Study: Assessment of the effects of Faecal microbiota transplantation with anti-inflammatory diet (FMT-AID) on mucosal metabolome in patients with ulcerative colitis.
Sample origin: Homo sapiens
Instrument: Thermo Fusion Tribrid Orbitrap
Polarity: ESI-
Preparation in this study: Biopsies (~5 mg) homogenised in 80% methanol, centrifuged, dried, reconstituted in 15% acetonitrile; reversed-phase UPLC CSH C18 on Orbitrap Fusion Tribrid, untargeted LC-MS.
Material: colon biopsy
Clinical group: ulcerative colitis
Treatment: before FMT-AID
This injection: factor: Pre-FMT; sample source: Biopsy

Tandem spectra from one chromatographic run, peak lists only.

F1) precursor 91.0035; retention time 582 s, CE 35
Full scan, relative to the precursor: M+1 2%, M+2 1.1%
mz;abundance
52.347;844
62.802;831
64.755;1000
77.359;947
84.426;792
85.279;793

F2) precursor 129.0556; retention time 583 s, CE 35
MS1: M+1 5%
mz;abundance
61.988;40
81.936;22
97.931;83
98.939;1000
113.926;24
129.055;28

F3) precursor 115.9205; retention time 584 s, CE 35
mz;abundance
97.931;27
99.925;1000
115.920;838

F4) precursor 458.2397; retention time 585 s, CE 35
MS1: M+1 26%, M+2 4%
mz;abundance
61.988;1000

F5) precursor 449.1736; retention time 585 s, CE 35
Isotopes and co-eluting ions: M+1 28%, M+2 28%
mz;abundance
61.988;63
78.899;55
78.959;161
110.985;76
119.836;59
163.051;58
167.011;136
197.994;58
281.248;1000
336.018;66
381.265;109

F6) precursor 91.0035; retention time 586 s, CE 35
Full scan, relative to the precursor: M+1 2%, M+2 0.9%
mz;abundance
58.742;873
62.145;854
62.621;841
65.296;855
66.923;997
66.935;849
67.914;818
79.797;775
84.181;1000

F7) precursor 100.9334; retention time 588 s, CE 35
mz;abundance
83.931;402
98.074;82
100.933;1000

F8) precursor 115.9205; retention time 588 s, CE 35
mz;abundance
83.931;26
97.931;21
99.925;1000
115.920;822

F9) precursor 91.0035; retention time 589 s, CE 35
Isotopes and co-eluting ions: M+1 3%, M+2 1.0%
mz;abundance
53.998;869
63.817;839
67.073;1000
69.469;872
71.218;901

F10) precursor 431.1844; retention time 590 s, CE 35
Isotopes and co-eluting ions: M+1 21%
mz;abundance
50.966;162
78.959;229
140.962;161
183.967;163
196.844;175
200.997;169
208.781;172
322.692;179
355.169;1000
385.178;519
431.185;381

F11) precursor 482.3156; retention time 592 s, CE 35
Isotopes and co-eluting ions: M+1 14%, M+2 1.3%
mz;abundance
59.014;58
78.959;181
80.963;25
96.960;43
140.012;74
152.996;45
177.903;37
196.038;135
197.041;59
198.042;50
214.048;23
255.233;36
277.181;52
278.184;99
283.264;672
284.267;932
285.270;1000
436.253;72
482.316;513

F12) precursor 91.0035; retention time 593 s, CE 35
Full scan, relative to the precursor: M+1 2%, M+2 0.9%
mz;abundance
58.968;930
70.024;931
70.087;875
70.268;993
72.172;1000
77.852;899

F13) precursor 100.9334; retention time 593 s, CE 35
mz;abundance
62.786;97
65.655;95
67.332;88
83.931;518
100.933;1000

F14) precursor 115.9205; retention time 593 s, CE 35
mz;abundance
83.931;38
97.931;22
99.925;1000
115.920;827

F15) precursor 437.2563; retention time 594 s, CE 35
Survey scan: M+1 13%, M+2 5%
mz;abundance
59.014;867
61.988;309
78.959;562
99.115;113
120.024;112
152.995;1000
159.072;118
192.046;118
225.142;128
255.233;228
269.249;169
277.181;365
278.184;751
279.187;539
379.147;111
437.257;391

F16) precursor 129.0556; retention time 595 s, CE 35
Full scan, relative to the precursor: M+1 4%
mz;abundance
81.936;24
85.029;24
97.931;129
98.939;1000
113.926;21
129.056;40

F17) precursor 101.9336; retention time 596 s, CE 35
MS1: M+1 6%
mz;abundance
71.976;403
83.931;1000
99.925;735
101.933;536

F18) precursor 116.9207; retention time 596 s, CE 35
mz;abundance
73.029;36
99.925;1000
100.926;55

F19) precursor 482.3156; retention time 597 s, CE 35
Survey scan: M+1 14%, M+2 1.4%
mz;abundance
78.959;171
96.960;41
140.012;85
152.995;33
177.903;42
196.038;152
197.041;58
198.042;40
214.048;33
255.233;40
283.264;673
284.268;913
285.270;1000
482.316;440

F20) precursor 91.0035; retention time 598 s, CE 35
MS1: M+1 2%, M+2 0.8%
mz;abundance
62.696;1000
79.647;957
79.761;912

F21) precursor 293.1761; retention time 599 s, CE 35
mz;abundance
71.014;41
79.957;200
80.965;49
82.017;29
96.906;27
96.960;1000
97.126;25
123.931;26
127.862;25
136.089;48
156.104;28
177.092;43
192.115;51
193.160;75
202.106;24
220.147;230
221.155;466
228.914;30
236.105;325
249.186;44
293.179;937

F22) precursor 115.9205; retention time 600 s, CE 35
mz;abundance
99.926;1000
115.920;837

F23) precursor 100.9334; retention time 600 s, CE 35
mz;abundance
71.837;72
83.931;428
100.933;1000

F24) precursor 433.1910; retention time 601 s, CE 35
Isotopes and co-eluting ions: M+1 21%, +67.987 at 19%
mz;abundance
78.959;371
100.933;35
110.985;238
118.966;59
132.981;80
152.996;182
160.977;730
167.011;143
172.977;57
229.039;60
231.176;40
265.254;51
295.824;37
297.153;83
338.242;43
385.171;47
387.186;54
387.255;45
433.191;1000

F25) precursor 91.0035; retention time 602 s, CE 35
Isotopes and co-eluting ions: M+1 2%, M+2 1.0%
mz;abundance
53.213;848
56.332;822
56.410;907
56.582;983
60.339;1000
73.597;925
73.820;849
87.806;917

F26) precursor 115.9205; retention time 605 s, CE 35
mz;abundance
83.931;27
99.925;1000
115.920;858

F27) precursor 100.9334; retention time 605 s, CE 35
mz;abundance
83.931;490
95.050;74
100.933;1000

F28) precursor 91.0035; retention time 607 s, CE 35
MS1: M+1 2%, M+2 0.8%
mz;abundance
54.107;926
56.230;1000
72.339;911

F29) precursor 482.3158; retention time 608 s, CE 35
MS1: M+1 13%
mz;abundance
78.959;236
79.957;27
96.960;167
140.011;92
141.015;27
152.996;83
177.903;158
196.038;136
197.041;31
198.042;34
214.049;32
215.051;22
235.080;23
247.874;20
255.233;142
283.264;660
284.268;827
285.271;1000
439.031;22
480.310;34
482.314;555

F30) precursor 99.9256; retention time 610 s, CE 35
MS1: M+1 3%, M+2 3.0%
mz;abundance
50.065;273
61.904;229
78.968;221
93.130;256
99.926;1000
